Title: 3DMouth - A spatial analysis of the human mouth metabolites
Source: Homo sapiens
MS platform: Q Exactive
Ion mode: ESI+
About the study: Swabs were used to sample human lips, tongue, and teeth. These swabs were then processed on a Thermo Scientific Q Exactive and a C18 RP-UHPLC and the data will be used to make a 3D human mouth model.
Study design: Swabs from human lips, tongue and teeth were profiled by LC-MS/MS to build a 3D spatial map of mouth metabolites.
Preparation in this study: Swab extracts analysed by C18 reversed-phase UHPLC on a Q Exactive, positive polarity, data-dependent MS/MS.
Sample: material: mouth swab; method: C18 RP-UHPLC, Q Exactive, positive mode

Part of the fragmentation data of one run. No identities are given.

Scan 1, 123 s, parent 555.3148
Mz <- c(145.076, 257.052, 279.085, 289.123, 289.152, 290.156, 301.129)
I <- c(117, 53, 95, 56, 999, 180, 87)

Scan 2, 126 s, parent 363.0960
Mz <- c(86.097, 119.002, 145.017, 163.028, 181.038, 255.054, 273.064, 274.068, 291.075, 292.078, 317.091)
I <- c(49, 59, 52, 470, 130, 59, 999, 139, 325, 49, 159)

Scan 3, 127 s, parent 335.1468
Mz <- c(100.023, 100.077, 145.075, 149.024, 149.073, 162.991, 179.001, 181.003, 182.998, 188.082, 192.079, 193.930, 214.058, 215.064, 247.781, 273.032, 291.044, 317.142, 319.121)
I <- c(101, 146, 133, 77, 95, 98, 112, 101, 78, 100, 134, 71, 999, 75, 75, 122, 405, 165, 169)

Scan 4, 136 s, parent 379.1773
Mz <- c(188.079, 189.102, 214.059, 336.148, 362.122, 363.134, 379.179)
I <- c(61, 7, 41, 20, 103, 20, 999)

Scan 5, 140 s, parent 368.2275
Mz <- c(111.044, 155.070, 173.081, 217.107, 218.110, 261.133, 323.171)
I <- c(88, 143, 225, 999, 131, 86, 71)

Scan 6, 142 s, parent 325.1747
Mz <- c(83.050, 89.060, 101.060, 111.044, 112.048, 113.049, 129.055, 130.058, 155.070, 156.074, 157.075, 173.081, 174.084, 175.086, 199.096, 200.100, 217.107, 218.110, 219.112, 220.115, 262.136, 263.138)
I <- c(65, 60, 73, 359, 207, 41, 112, 72, 479, 438, 154, 506, 542, 234, 57, 95, 552, 999, 517, 57, 75, 45)

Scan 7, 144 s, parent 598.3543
Mz <- c(194.115, 276.193, 277.197)
I <- c(273, 999, 192)

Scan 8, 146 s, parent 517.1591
Mz <- c(301.059, 302.063, 319.070, 320.073)
I <- c(999, 136, 337, 45)

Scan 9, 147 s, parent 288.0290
Mz <- c(126.044, 158.118, 159.067, 163.028, 179.000, 181.062, 288.029)
I <- c(69, 91, 95, 110, 41, 999, 88)

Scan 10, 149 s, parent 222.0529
Mz <- c(83.051, 83.086, 111.045, 119.050, 121.078, 124.048, 130.035, 141.139, 146.043, 149.071, 150.076, 155.070, 155.977, 163.030, 173.081, 177.959, 178.125, 182.190, 185.051, 189.057, 189.076, 193.100, 200.976, 201.024, 203.059, 211.068)
I <- c(62, 47, 123, 72, 59, 60, 87, 57, 72, 999, 81, 166, 145, 93, 343, 96, 69, 449, 98, 61, 174, 71, 82, 107, 161, 333)

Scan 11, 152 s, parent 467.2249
Mz <- c(467.225)
I <- c(999)

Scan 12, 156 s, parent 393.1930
Mz <- c(149.023, 150.027, 151.030, 167.036, 213.110, 257.136, 258.144, 375.180, 393.191)
I <- c(86, 51, 9, 6, 20, 111, 12, 16, 999)

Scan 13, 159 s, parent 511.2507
Mz <- c(511.146, 511.180, 511.252)
I <- c(27, 37, 999)

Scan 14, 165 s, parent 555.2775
Mz <- c(276.197, 555.277)
I <- c(13, 999)

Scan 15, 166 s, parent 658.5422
Mz <- c(135.947, 153.958, 175.977, 177.994, 196.005, 205.987, 219.006, 224.001, 266.045, 351.051, 379.048, 380.038)
I <- c(156, 159, 413, 52, 51, 999, 41, 159, 421, 105, 57, 64)

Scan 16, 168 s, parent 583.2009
Mz <- c(303.095, 304.098)
I <- c(999, 173)

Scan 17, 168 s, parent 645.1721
Mz <- c(119.002, 145.017, 163.028, 181.038, 191.023, 192.026, 209.033, 365.065, 366.069, 383.076)
I <- c(71, 77, 679, 193, 961, 58, 180, 999, 178, 194)

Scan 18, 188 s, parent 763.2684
Mz <- c(163.028, 273.064, 274.067, 291.075, 401.112, 402.115)
I <- c(117, 860, 101, 302, 999, 202)

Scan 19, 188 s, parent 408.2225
Mz <- c(89.060, 101.061, 103.076, 111.044, 129.056, 149.073, 155.070, 173.081, 174.086, 217.107, 218.115, 235.117, 241.102, 259.080, 259.112, 260.078, 345.154, 349.191, 365.170)
I <- c(89, 52, 71, 176, 56, 44, 545, 999, 43, 836, 52, 104, 49, 94, 59, 112, 191, 60, 272)

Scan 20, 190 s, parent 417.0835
Mz <- c(123.092, 179.000, 271.026, 288.029, 289.036, 290.039, 291.037, 417.085)
I <- c(41, 325, 195, 140, 999, 165, 90, 87)

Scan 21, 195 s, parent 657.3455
Mz <- c(445.145, 657.346)
I <- c(5, 999)

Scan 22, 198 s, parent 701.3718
Mz <- c(701.372)
I <- c(999)

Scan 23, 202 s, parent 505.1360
Mz <- c(116.963, 123.092, 134.974, 160.989, 167.118, 176.984, 179.000, 180.002, 201.021, 227.036, 245.010, 245.047, 267.052, 268.055, 271.026, 272.029, 288.029, 289.036, 290.039, 291.037, 306.039, 315.052, 333.062, 355.083, 376.081, 377.089, 378.092, 379.091, 505.136)
I <- c(76, 96, 60, 84, 47, 74, 704, 49, 52, 64, 138, 225, 393, 47, 710, 111, 476, 840, 128, 48, 88, 186, 43, 106, 54, 999, 210, 46, 886)

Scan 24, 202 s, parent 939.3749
Mz <- c(163.028, 251.080, 252.083, 255.053, 273.064, 291.075, 361.117, 362.120, 489.164, 490.167)
I <- c(84, 598, 53, 40, 232, 55, 254, 44, 999, 244)

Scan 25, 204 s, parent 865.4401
Mz <- c(123.092, 124.095, 149.071, 167.081, 168.085, 315.145, 316.148, 397.223, 398.226)
I <- c(999, 68, 163, 566, 43, 984, 172, 265, 73)

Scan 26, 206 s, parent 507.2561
Mz <- c(506.258, 507.185, 507.256)
I <- c(8, 39, 999)

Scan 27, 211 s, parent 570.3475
Mz <- c(83.050, 87.045, 89.060, 99.044, 101.060, 111.044, 127.075, 129.055, 133.086, 137.060, 155.070, 156.074, 173.081, 174.084, 199.096, 217.107, 218.110, 261.133, 262.136, 305.159, 525.290, 570.348)
I <- c(85, 42, 355, 50, 42, 200, 51, 79, 150, 80, 999, 221, 523, 112, 45, 245, 66, 237, 72, 79, 42, 175)

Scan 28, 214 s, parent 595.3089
Mz <- c(594.309, 595.309)
I <- c(10, 999)

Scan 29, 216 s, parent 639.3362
Mz <- c(331.126, 639.335)
I <- c(11, 999)

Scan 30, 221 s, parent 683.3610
Mz <- c(682.361, 683.361)
I <- c(11, 999)

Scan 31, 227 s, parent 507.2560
Mz <- c(507.256)
I <- c(999)

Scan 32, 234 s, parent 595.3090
Mz <- c(595.309)
I <- c(999)

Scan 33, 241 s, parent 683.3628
Mz <- c(155.070, 683.361)
I <- c(7, 999)

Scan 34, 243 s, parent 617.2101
Mz <- c(103.076, 163.028, 181.038, 251.080, 252.083, 255.054, 273.064, 274.068, 291.075, 317.091, 339.111, 361.117, 362.120, 489.164, 490.167, 617.212)
I <- c(112, 248, 55, 999, 105, 82, 596, 72, 158, 45, 58, 287, 50, 436, 120, 981)

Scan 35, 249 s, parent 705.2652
Mz <- c(103.076, 145.017, 163.028, 181.038, 251.080, 252.083, 255.054, 273.064, 274.068, 291.075, 317.091, 361.117, 362.120, 471.154, 489.164, 705.266)
I <- c(103, 39, 241, 57, 939, 85, 80, 584, 70, 167, 49, 437, 71, 42, 76, 999)

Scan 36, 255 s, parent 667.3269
Mz <- c(83.050, 111.044, 129.055, 155.070, 156.074, 173.081, 174.084, 217.107, 218.110, 261.133, 389.180, 433.207, 434.210, 649.306)
I <- c(61, 199, 52, 999, 103, 519, 41, 560, 63, 89, 117, 273, 66, 76)

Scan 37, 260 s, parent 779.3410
Mz <- c(83.050, 87.045, 89.060, 101.061, 103.076, 111.044, 129.055, 133.086, 137.061, 149.071, 155.070, 156.076, 173.081, 174.084, 175.089, 177.115, 193.097, 199.100, 217.107, 218.114, 219.076, 220.080, 261.133, 262.136, 263.107, 281.118, 305.159, 325.140, 391.156, 401.188, 435.176, 436.178, 481.274, 761.390, 762.387, 779.346)
I <- c(12, 10, 86, 12, 16, 52, 23, 51, 12, 15, 213, 28, 117, 15, 9, 16, 17, 13, 84, 12, 188, 38, 74, 17, 16, 13, 16, 17, 11, 15, 46, 20, 11, 12, 12, 999)

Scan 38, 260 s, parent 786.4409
Mz <- c(83.050, 89.060, 109.065, 111.044, 127.075, 129.055, 133.086, 137.060, 155.070, 156.074, 173.081, 174.084, 199.096, 217.107, 218.110, 261.133, 389.180, 433.206, 477.232, 786.450)
I <- c(72, 282, 44, 174, 49, 60, 128, 77, 999, 146, 390, 47, 56, 277, 46, 135, 97, 75, 61, 87)

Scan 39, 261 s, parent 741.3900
Mz <- c(83.050, 89.060, 111.044, 127.075, 129.055, 133.086, 137.060, 155.070, 156.074, 173.081, 199.096, 217.107, 261.133, 389.180, 433.207, 477.233)
I <- c(69, 276, 171, 42, 42, 119, 75, 999, 91, 385, 56, 280, 133, 100, 71, 49)

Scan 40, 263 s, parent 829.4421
Mz <- c(83.050, 87.045, 89.060, 109.065, 111.044, 127.075, 129.055, 133.086, 137.060, 155.070, 156.074, 173.081, 181.086, 199.096, 217.107, 261.133, 389.180, 433.207, 477.233)
I <- c(64, 46, 302, 41, 162, 45, 51, 136, 89, 999, 84, 361, 50, 64, 248, 126, 83, 64, 51)
